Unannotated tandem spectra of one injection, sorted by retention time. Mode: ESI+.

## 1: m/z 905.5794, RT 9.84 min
large, > 20 %: 184.0688, 268.0034, 283.9991, 285.0006, 305.9796, 322.0142, 627.5518
small, ≤ 20 %: 599.5032, 627.5201, 628.5458

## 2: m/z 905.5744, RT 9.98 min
large, > 20 %: 268.0052, 283.9990, 305.9770, 627.5389
small, ≤ 20 %: 184.0787, 281.9948, 284.9964, 322.0133, 601.5175, 605.5419

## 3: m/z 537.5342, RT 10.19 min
large, > 20 %: 282.2768, 283.2814
small, ≤ 20 %: 281.2924, 299.3029

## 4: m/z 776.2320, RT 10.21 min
large, > 20 %: 184.0708, 223.0648, 285.0081, 299.0615, 355.0683, 356.0693, 357.0634, 359.0255, 371.1005, 429.0867

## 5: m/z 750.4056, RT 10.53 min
large, > 20 %: 709.3781, 710.3829, 711.3771
small, ≤ 20 %: 184.0735, 712.3844

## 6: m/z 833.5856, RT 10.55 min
large, > 20 %: 184.0721
small, ≤ 20 %: 146.9805, 185.0750, 221.0883, 260.9048, 299.0635, 355.0772, 356.0771, 649.5201, 770.3493

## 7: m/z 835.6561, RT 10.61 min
large, > 20 %: 184.0728
small, ≤ 20 %: 86.0967, 185.0781, 193.9068, 239.0951, 355.0732, 832.5820

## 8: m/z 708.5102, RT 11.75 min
large, > 20 %: 495.2644, 551.3274, 552.3355, 607.3928, 608.3911, 663.4507
small, ≤ 20 %: 439.1996, 496.2713, 553.3380, 664.4567

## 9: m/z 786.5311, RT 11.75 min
large, > 20 %: 124.0887, 184.0722
small, ≤ 20 %: 123.0901, 125.0934, 495.2587, 551.3225, 607.3849, 608.3937, 663.4555, 725.4963

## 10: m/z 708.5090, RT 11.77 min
large, > 20 %: 495.2649, 496.2664, 551.3268, 552.3317, 607.3901, 608.3927, 663.4534, 664.4593
small, ≤ 20 %: 439.2010, 609.3956

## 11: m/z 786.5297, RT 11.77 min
large, > 20 %: 124.0862, 184.0731, 607.3905
small, ≤ 20 %: 122.0990, 146.9843, 495.2657, 551.3237, 552.3319, 608.4306, 664.4561

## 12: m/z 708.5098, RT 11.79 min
large, > 20 %: 495.2649, 496.2677, 551.3262, 552.3310, 607.3893, 608.3906, 663.4486, 664.4531
small, ≤ 20 %: 439.2050, 553.3343

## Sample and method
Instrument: maXis
Study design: Mouse liver extracts from antibiotic-treated mice that were gavaged with bile acids (glycocholic, taurocholic and amino acid-conjugated cholic acids). The study looks at bile acid conjugates in the liver.
Run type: blank
Study: Antibiotic Mice Liver data
Keywords: Antibiotics, Gavage, Bile acids
Accession: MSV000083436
